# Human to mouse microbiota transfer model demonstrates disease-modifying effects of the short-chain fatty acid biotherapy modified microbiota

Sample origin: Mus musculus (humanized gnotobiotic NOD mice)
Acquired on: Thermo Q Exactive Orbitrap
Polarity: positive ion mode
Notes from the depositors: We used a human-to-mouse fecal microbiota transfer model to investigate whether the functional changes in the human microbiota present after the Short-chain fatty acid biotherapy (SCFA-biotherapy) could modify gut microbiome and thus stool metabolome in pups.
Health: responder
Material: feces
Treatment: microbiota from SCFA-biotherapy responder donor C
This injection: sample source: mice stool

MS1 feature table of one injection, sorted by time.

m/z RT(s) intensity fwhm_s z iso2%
390.1996 1060 1.2e6 46 - -
291.1554 1061 2.6e6 33 1 -
205.1189 1063 2.5e6 16 - -
267.1570 1063 1.3e6 19 - -
335.1570 1064 2.5e6 19 - -
405.1741 1064 9.8e5 22 - -
391.1832 1068 1.9e6 21 - -
138.1029 1070 2.0e6 30 - -
262.1404 1070 1.5e6 16 - -
260.0536 1071 2.9e6 14 - -
342.1397 1071 1.0e6 42 - -
379.1834 1073 1.1e6 18 - -
264.6304 1073 9.9e5 10 - -
456.2208 1074 4.3e6 19 1 -
307.1618 1074 3.6e6 14 1 -
388.1096 1074 2.2e6 17 - -
416.2027 1074 1.4e6 14 - -
228.6143 1074 1.2e6 20 - -
233.1251 1074 1.1e6 14 - -
248.0770 1075 1.6e6 13 - -
237.1604 1076 1.2e6 35 - -
249.1450 1077 1.4e6 13 - -
148.0880 1078 1.1e6 10 - -
482.2186 1079 1.4e6 23 - -
148.1138 1080 3.9e6 8 - -
290.1464 1080 3.0e6 15 - -
148.1500 1080 2.8e6 10 - -
148.1568 1080 2.2e6 4 - -
147.1131 1082 1.3e6 24 - -
148.1784 1082 1.1e6 13 - -
294.1817 1083 3.4e6 26 1 -
148.1454 1083 2.9e6 18 - -
264.0719 1083 2.3e6 20 - -
149.1310 1084 2.0e6 23 - -
254.1503 1084 1.9e6 22 1 -
348.1923 1084 1.7e6 35 - -
351.1765 1084 1.7e6 38 - -
376.1840 1084 9.4e5 18 - -
200.1289 1085 1.1e6 29 - -
148.1212 1087 3.3e6 21 - -
220.1549 1088 3.0e6 33 - -
148.1460 1088 2.2e6 11 - -
324.6795 1088 1.9e6 40 2 -
242.1869 1088 1.5e6 46 - -
164.0921 1088 9.5e5 30 - -
224.1134 1090 1.6e6 41 - -
148.1817 1090 1.1e6 23 - -
275.1358 1091 9.9e5 15 - -
148.1568 1093 1.3e6 9 - -
310.0756 1095 1.1e6 62 - -
383.1237 1095 1.0e6 20 - -
148.1522 1096 1.8e6 6 - -
116.0821 1097 2.0e6 53 - -
425.2139 1101 1.1e6 17 - -
359.1550 1102 1.3e6 16 - -
228.1799 1102 1.0e6 124 - -
238.1554 1102 1.0e6 74 - -
290.1722 1104 9.1e5 30 - -
276.1962 1107 1.4e6 127 - -
104.0708 1107 1.1e6 118 - -
267.1569 1108 1.0e6 22 - -
289.1550 1108 9.9e5 43 1 -
330.1821 1109 1.4e6 40 - -
334.1769 1109 1.4e6 32 - -
211.1447 1119 1.4e6 74 1 -
437.1881 1120 1.0e6 14 - -
293.1713 1121 1.6e6 56 - -
248.1695 1121 1.3e6 21 - -
375.2128 1123 2.1e6 55 - -
392.1307 1124 2.6e6 14 1 -
199.1197 1124 1.0e6 21 - -
159.1497 1126 2.5e6 31 - -
106.0865 1127 1.3e6 32 - -
316.1370 1127 1.1e6 17 - -
355.2232 1131 1.8e6 32 - -
266.1869 1134 4.5e6 36 1 -
143.1183 1134 2.3e6 30 1 -
320.1824 1135 1.6e6 14 - -
126.0916 1135 1.3e6 26 - -
241.1553 1137 4.0e6 43 - -
118.0865 1138 1.3e6 116 - -
281.1865 1139 1.1e6 28 1 -
191.1549 1144 1.1e6 80 - -
193.1343 1147 1.7e6 45 - -
279.1559 1148 1.8e6 26 - -
137.1077 1148 1.2e6 38 - -
352.1798 1149 1.1e6 19 - -
157.1340 1153 2.4e6 24 - -
270.1817 1153 1.3e6 25 - -
346.1768 1154 2.2e6 26 - -
228.1706 1158 2.9e6 30 - -
253.1553 1158 2.5e6 58 - -
243.1457 1158 1.0e6 22 - -
452.2003 1159 1.3e6 22 1 -
296.1973 1160 1.7e6 51 - -
205.1553 1161 1.1e6 31 - -
253.1750 1164 1.1e6 23 - -
868.3196 1170 1.1e6 8 1 -
233.1613 1174 5.2e6 24 1 -
236.1499 1174 1.4e6 23 - -
161.1289 1175 1.2e6 47 - -
167.1184 1179 2.2e6 67 1 -
321.0933 1182 1.1e6 12 - -
209.1291 1183 3.9e6 38 - -
398.2045 1183 2.1e6 38 - -
409.1971 1183 1.5e6 36 - -
364.1870 1183 1.4e6 30 - -
345.1816 1183 1.3e6 26 - -
265.1550 1183 1.1e6 57 - -
234.1096 1183 1.1e6 23 - -
254.1870 1183 9.5e5 76 - -
273.1566 1187 1.3e6 17 - -
280.1397 1189 1.2e6 28 - -
267.1708 1190 3.4e6 37 1 -
213.1356 1190 1.3e6 15 - -
231.1346 1190 1.0e6 25 - -
260.1974 1192 1.9e6 16 - -
128.1072 1192 1.6e6 26 1 -
146.1372 1192 1.5e6 32 - -
326.2081 1192 1.2e6 37 - -
157.5973 1192 9.2e5 19 - -
237.1606 1193 3.5e6 39 1 -
271.1658 1193 2.5e6 30 - -
248.1431 1193 1.6e6 30 - -
374.2372 1194 1.2e6 418 - -
290.1507 1196 1.0e6 25 - -
401.2401 1197 1.2e6 15 - -
308.1975 1198 1.1e6 39 - -
342.2095 1198 1.1e6 15 - -
373.2338 1199 5.0e6 454 - -
145.1201 1199 4.2e6 15 - -
147.1131 1199 2.8e6 26 - -
148.0972 1199 2.5e6 79 - -
428.2152 1199 1.3e6 28 1 -
182.1029 1200 1.0e6 28 - -
136.0971 1200 2.2e6 35 - -
341.2075 1201 4.5e6 20 - -
350.1713 1202 1.1e6 21 - -
393.2255 1203 1.6e6 29 1 -
358.1796 1204 9.4e5 21 - -
138.1120 1205 1.8e6 17 - -
370.2340 1206 1.2e6 24 - -
274.2131 1207 4.7e6 16 1 -
357.1781 1207 4.2e6 20 - -
179.0926 1207 1.7e6 20 - -
207.1135 1207 1.4e6 29 - -
435.2605 1207 9.6e5 20 - -
306.1816 1207 9.5e5 48 - -
348.1923 1210 2.0e6 27 - -
537.2457 1210 1.7e6 17 - -
137.1076 1210 1.5e6 38 - -
338.2077 1210 1.2e6 36 1 -
361.1974 1211 3.6e6 24 1 11
449.2403 1211 2.3e6 21 - -
380.1820 1213 3.9e6 22 - -
264.1712 1213 2.3e6 31 - -
256.1659 1213 2.2e6 28 - -
471.2202 1213 1.3e6 26 - -
303.1671 1213 1.1e6 16 - -
356.2183 1214 4.4e6 27 - -
197.1292 1214 4.3e6 38 1 -
465.2716 1214 3.5e6 15 1 -
227.1506 1214 1.1e6 21 - -
246.1345 1215 9.7e5 26 - -
393.1697 1216 1.5e6 27 - -
336.1919 1218 1.8e6 31 1 -
373.1744 1218 1.3e6 35 - -
367.1866 1218 1.1e6 22 - -
357.2217 1218 9.4e5 23 - -
263.1612 1218 9.2e5 19 - -
236.1499 1219 3.8e6 19 - -
248.6355 1219 9.2e5 26 - -
97.9915 1220 3.8e6 180 - -
295.1850 1220 1.6e6 14 - -
286.1765 1220 1.3e6 20 - -
292.6530 1221 1.8e6 13 - -
369.0974 1221 1.6e6 11 - -
404.1345 1221 1.6e6 14 - -
155.1182 1221 1.4e6 21 - -
151.6001 1222 1.7e6 10 - -
387.1081 1222 1.1e6 15 - -
391.2345 1223 2.3e6 19 1 -
398.1936 1223 2.2e6 15 - -
224.1764 1223 1.2e6 17 - -
234.0777 1225 3.1e6 88 - -
151.5755 1225 1.8e6 14 - -
322.1762 1225 1.6e6 44 2 -
387.2495 1225 9.3e5 486 - -
341.2631 1226 4.1e6 85 2 -
280.1661 1226 2.5e6 21 1 -
244.1784 1226 1.5e6 13 - -
269.1696 1226 9.8e5 14 - -
343.1867 1227 3.4e6 23 - -
326.1712 1227 1.5e6 12 - -
276.1708 1227 1.5e6 25 - -
301.1760 1227 1.2e6 29 - -
316.1990 1227 1.2e6 12 - -
245.1862 1227 1.2e6 16 - -
312.1918 1228 3.8e6 21 1 -
243.1706 1228 2.3e6 12 - -
179.1184 1228 1.9e6 62 - -
305.1499 1228 1.6e6 31 - -
421.2448 1228 1.3e6 14 - -
166.1079 1228 1.1e6 29 - -
151.6158 1229 4.9e6 13 - -
151.6361 1230 3.1e6 14 - -
145.1198 1230 2.1e6 10 - -
151.6740 1230 2.0e6 14 - -
296.1609 1230 2.0e6 13 - -
351.2508 1230 1.2e6 32 - -
295.1659 1230 9.4e5 34 - -
128.6230 1230 9.4e5 11 - -
151.6045 1231 5.1e6 10 2 -
151.6427 1231 3.9e6 12 2 -
445.2416 1231 2.4e6 13 - -
366.2024 1231 1.2e6 12 - -
128.9538 1232 1.1e6 186 - -
242.1504 1234 1.5e6 19 - -
149.1077 1234 1.4e6 40 - -
340.1396 1234 1.2e6 21 - -
153.1026 1234 3.2e6 25 - -
327.1917 1234 2.3e6 17 - -
217.1552 1234 2.2e6 12 - -
224.1292 1234 2.1e6 78 - -
240.1438 1234 1.9e6 19 - -
437.2037 1234 1.8e6 11 1 -
384.2121 1234 1.6e6 31 - -
576.2560 1234 9.7e5 14 1 -
201.1239 1234 9.6e5 14 - -
383.2287 1235 3.7e6 10 - -
402.2350 1235 1.3e6 18 - -
104.0955 1235 1.2e6 8 - -
276.7285 1235 1.0e6 61 - -
357.2500 1236 2.3e6 12 1 -
451.2557 1236 2.1e6 11 1 -
104.1144 1237 1.2e6 10 - -
272.1731 1237 9.5e5 12 - -
293.1609 1238 1.8e6 21 - -
179.1291 1238 1.4e6 13 - -
377.2188 1239 4.4e6 14 1 -
315.1551 1239 2.5e6 76 - -
251.1394 1239 1.4e6 19 1 -
228.1340 1240 1.2e6 21 - -
367.2344 1241 5.1e6 14 1 -
356.1820 1241 1.4e6 26 - -
316.1864 1242 1.8e6 16 - -
104.1188 1242 1.1e6 9 - -
229.1188 1242 1.0e6 22 - -
372.2131 1243 5.1e6 24 - -
341.2190 1243 3.0e6 12 1 -
407.2295 1243 2.0e6 14 1 -
281.1501 1243 1.6e6 19 - -
303.1753 1244 1.5e6 13 - -
258.1553 1245 3.9e6 23 1 -
481.2148 1245 1.7e6 14 - -
458.2236 1245 9.1e5 36 1 -
401.2512 1246 5.1e6 10 1 -
361.1765 1246 1.0e6 16 - -
416.2042 1247 2.8e6 18 1 -
250.1556 1247 2.7e6 17 - -
310.1758 1247 2.0e6 60 - -
130.0865 1247 1.7e6 42 - -
345.1657 1247 1.2e6 28 - -
411.2358 1249 4.4e6 12 1 -
147.1132 1249 2.2e6 20 - -
116.1072 1249 2.1e6 22 - -
371.1818 1249 1.1e6 41 1 -
354.2027 1250 5.1e6 33 1 -
200.1400 1251 5.2e6 19 - -
352.1870 1251 3.0e6 24 - -
270.1933 1251 2.0e6 60 - -
165.1027 1251 1.6e6 64 - -
123.0919 1252 3.2e6 40 1 -
272.1973 1252 2.1e6 17 - -
316.1619 1252 2.2e6 21 - -
355.2344 1252 2.1e6 12 1 -
413.2519 1252 2.1e6 15 1 -
431.2622 1252 1.3e6 16 1 -
117.1025 1252 1.3e6 16 - -
265.1762 1252 1.1e6 17 - -
401.2410 1253 3.6e6 9 1 -
141.0512 1253 1.2e6 392 - -
270.1445 1255 3.2e6 14 1 -
382.1976 1255 2.9e6 23 1 21
301.1880 1255 1.7e6 22 - -
287.6694 1255 1.7e6 19 - -
298.1888 1256 2.9e6 14 1 -
347.1816 1256 2.6e6 17 - -
370.1975 1256 1.6e6 32 - -
336.1735 1256 1.1e6 16 - -
293.1713 1256 1.0e6 13 - -
527.2357 1256 1.0e6 11 - -
265.1184 1256 9.8e5 35 - -
255.6559 1256 9.7e5 12 - -
272.1611 1256 9.3e5 21 - -
283.1657 1257 2.3e6 35 - -
471.2198 1257 1.0e6 14 - -
402.2211 1257 9.8e5 13 - -
266.1491 1259 3.4e6 13 - -
384.2272 1259 1.7e6 24 - -
318.1749 1259 1.2e6 21 1 -
274.2130 1260 5.1e6 13 1 -
138.1121 1260 1.4e6 13 - -
362.2042 1261 1.9e6 13 - -
391.2167 1261 1.2e6 14 - -
203.1033 1261 9.6e5 23 - -
324.1917 1262 2.0e6 36 - -
327.2041 1262 1.4e6 10 - -
303.1688 1262 1.3e6 15 - -
224.1400 1263 3.0e6 14 1 -
341.1710 1263 1.3e6 22 1 -
373.1971 1263 1.2e6 12 - -
429.2464 1264 2.3e6 19 1 -
266.1236 1264 9.3e5 18 - -
262.1556 1265 1.8e6 41 - -
297.1449 1265 1.6e6 24 - -
186.1244 1265 9.7e5 23 - -
209.1291 1266 4.4e6 19 1 -
134.1178 1266 2.3e6 19 - -
166.1079 1267 2.1e6 22 - -
325.1881 1267 1.1e6 17 - -
162.9295 1267 9.2e5 117 - -
309.1666 1268 2.8e6 19 - -
89.0711 1268 1.2e6 27 - -
254.1502 1268 9.9e5 17 - -
92.0707 1269 1.2e6 22 - -
340.1876 1270 2.8e6 16 - -
215.1289 1270 1.4e6 18 - -
244.1658 1270 1.0e6 17 - -
278.1504 1271 5.2e6 17 - -
311.1606 1271 5.2e6 15 1 -
324.1567 1271 1.0e6 15 - -
269.1501 1272 4.9e6 62 - -
266.1612 1272 4.2e6 15 1 -
347.1944 1272 2.6e6 18 - -
374.1927 1272 2.3e6 14 1 -
317.0976 1272 1.8e6 18 1 -
368.1817 1272 1.7e6 18 1 -
398.1923 1272 1.7e6 34 - -
329.1711 1273 5.1e6 25 - -
230.1504 1273 1.7e6 17 - -
465.2091 1273 1.7e6 24 - -
338.1715 1273 1.2e6 24 - -
239.1197 1273 1.2e6 17 - -
136.0972 1274 3.2e6 23 - -
425.1922 1274 2.0e6 22 - -
386.1920 1274 1.8e6 17 - -
383.1942 1274 1.2e6 20 - -
202.1445 1274 9.9e5 21 - -
274.1394 1276 1.3e6 22 - -
404.2032 1276 1.1e6 11 - -
359.1816 1278 2.1e6 27 - -
417.1861 1278 1.5e6 21 1 -
330.1663 1278 1.4e6 12 - -
375.1753 1278 1.2e6 69 - -
296.1605 1278 1.2e6 19 - -
188.1400 1278 1.1e6 18 - -
125.0382 1278 9.7e5 267 - -
163.1082 1279 1.5e6 12 - -
416.1556 1279 1.4e6 17 1 -
437.2252 1279 1.1e6 16 1 -
275.1512 1279 1.0e6 22 - -
195.1135 1283 2.5e6 31 - -
331.1500 1284 1.4e6 19 - -
214.1553 1285 1.3e6 13 - -
146.1656 1286 3.8e6 144 - -
236.1763 1286 3.0e6 27 - -
285.1450 1286 2.8e6 66 - -
327.2033 1286 2.6e6 19 1 -
279.1555 1286 1.3e6 27 - -
132.1022 1286 1.1e6 25 - -
377.1188 1286 1.0e6 16 1 -
261.2012 1286 9.6e5 10 - -
454.2041 1287 1.3e6 36 - -
237.1242 1287 1.2e6 27 - -
116.0709 1288 3.8e6 14 - -
115.0868 1288 1.0e6 10 - -
97.9915 1289 4.8e6 91 - -
259.1408 1289 1.7e6 21 - -
363.1764 1289 3.1e6 32 - -
229.1663 1290 2.8e6 17 1 -
389.1924 1290 1.8e6 16 - -
197.1292 1292 3.2e6 29 - -
177.1236 1292 9.7e5 14 - -
360.1650 1293 3.6e6 28 1 -
399.1885 1293 2.6e6 15 1 -
276.1562 1293 2.0e6 50 - -
238.1358 1293 1.9e6 12 2 -
287.2447 1293 1.1e6 49 - -
405.1871 1293 9.8e5 34 - -
311.1415 1294 9.7e5 14 - -
164.1287 1295 3.0e6 21 1 -
407.1297 1296 4.6e6 15 1 -
406.1333 1296 1.3e6 14 - -
329.1522 1297 2.3e6 15 1 -
393.1876 1297 1.1e6 18 1 -
252.1347 1298 2.7e6 14 - -
156.1499 1298 1.9e6 144 - -
303.1193 1298 9.1e5 14 - -
167.1184 1299 3.2e6 18 1 -
